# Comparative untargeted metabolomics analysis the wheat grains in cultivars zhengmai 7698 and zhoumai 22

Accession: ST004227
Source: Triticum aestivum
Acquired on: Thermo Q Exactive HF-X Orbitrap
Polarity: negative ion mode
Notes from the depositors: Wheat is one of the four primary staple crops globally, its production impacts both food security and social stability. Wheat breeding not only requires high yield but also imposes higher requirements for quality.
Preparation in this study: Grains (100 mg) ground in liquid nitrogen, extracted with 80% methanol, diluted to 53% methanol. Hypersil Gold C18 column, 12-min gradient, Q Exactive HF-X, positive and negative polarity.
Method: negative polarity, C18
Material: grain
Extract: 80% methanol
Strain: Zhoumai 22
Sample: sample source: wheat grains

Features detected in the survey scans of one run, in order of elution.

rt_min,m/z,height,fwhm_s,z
8.11,439.285,3.0e6,4,1
8.11,401.192,2.1e6,5,1
8.11,469.179,1.5e6,5,1
8.14,417.228,1.7e6,10,1
8.14,394.891,1.4e6,46,-
8.15,220.147,1.9e6,4,-
8.17,285.244,8.0e6,10,1
8.17,407.203,4.6e6,5,1
8.17,475.190,2.9e6,5,1
8.17,543.178,2.5e6,4,-
8.17,747.412,1.8e6,5,1
8.17,399.286,1.5e6,5,1
8.17,611.165,1.4e6,5,-
8.18,353.231,2.4e6,11,1
8.19,431.244,7.2e6,5,1
8.19,269.212,5.8e6,5,1
8.19,399.218,4.8e6,5,1
8.19,499.232,3.0e6,5,-
8.19,521.214,1.7e6,4,1
8.20,337.200,2.2e6,4,-
8.21,397.135,2.9e6,5,1
8.21,857.341,1.7e6,5,-
8.22,789.354,4.5e6,5,1
8.22,431.203,2.1e6,6,1
8.22,499.191,1.4e6,7,-
8.23,317.210,1.7e6,6,1
8.23,254.059,1.4e6,5,-
8.24,311.184,6.8e6,4,1
8.24,391.260,2.7e6,5,1
8.25,421.332,1.9e6,18,1
8.26,345.132,2.3e6,5,1
8.27,277.144,4.4e6,4,1
8.30,339.254,2.1e6,4,1
8.30,647.329,2.0e6,5,1
8.31,601.323,2.0e6,5,1
8.32,593.274,2.9e6,5,1
8.33,705.169,4.1e6,5,1
8.33,841.143,2.2e6,6,1
8.33,631.164,1.6e6,5,1
8.34,569.193,9.5e6,6,1
8.34,399.218,6.3e6,5,1
8.34,459.275,6.2e6,4,1
8.34,637.181,5.2e6,5,1
8.34,617.476,4.9e6,4,1
8.34,381.196,3.2e6,5,1
8.34,773.156,2.9e6,5,1
8.34,427.201,2.9e6,5,1
8.34,355.202,2.6e6,5,1
8.34,527.263,2.5e6,5,1
8.34,495.189,2.4e6,5,1
8.34,1080.821,2.4e6,4,1
8.34,685.464,2.2e6,5,-
8.34,563.177,1.7e6,5,-
8.34,740.525,1.5e6,56,-
8.34,686.477,1.5e6,21,1
8.35,513.306,1.4e6,5,-
8.36,559.312,9.6e6,5,1
8.36,377.162,3.6e6,5,1
8.38,595.291,1.3e6,5,-
8.40,527.286,2.5e6,5,1
8.42,512.300,1.3e6,5,-
8.43,505.257,7.9e6,5,1
8.43,342.265,3.5e6,5,1
8.43,811.398,2.6e6,7,-
8.43,379.156,2.3e6,8,1
8.43,226.966,1.5e6,131,-
8.43,573.245,1.3e6,5,1
8.44,424.247,2.5e6,5,1
8.44,502.294,5.8e6,5,1
8.44,337.200,3.4e6,4,1
8.44,765.392,2.5e6,10,1
8.44,630.303,2.4e6,5,1
8.44,577.269,1.7e6,5,1
8.44,698.291,1.3e6,5,-
8.45,269.212,8.3e6,4,1
8.45,518.252,6.7e6,5,1
8.45,540.234,2.3e6,5,1
8.45,608.222,1.3e6,5,-
8.46,279.163,2.5e6,5,-
8.47,542.250,9.1e6,5,1
8.47,223.028,7.2e6,5,-
8.47,239.059,3.3e6,5,-
8.47,165.040,2.7e6,7,-
8.47,341.109,1.4e6,2,-
8.48,610.238,2.9e6,5,1
8.48,649.344,2.4e6,5,1
8.48,678.225,1.9e6,5,1
8.48,149.009,1.5e6,6,-
8.49,800.545,5.5e6,57,1
8.50,509.288,1.5e6,4,1
8.51,463.283,5.1e6,4,-
8.51,650.869,3.6e6,65,-
8.51,745.363,3.4e6,5,1
8.51,927.344,1.4e6,5,1
8.52,397.135,9.6e6,5,1
8.52,859.356,6.1e6,5,1
8.52,513.307,5.8e6,5,1
8.52,279.233,4.9e6,5,1
8.52,415.146,4.0e6,4,1
8.52,339.215,3.0e6,5,1
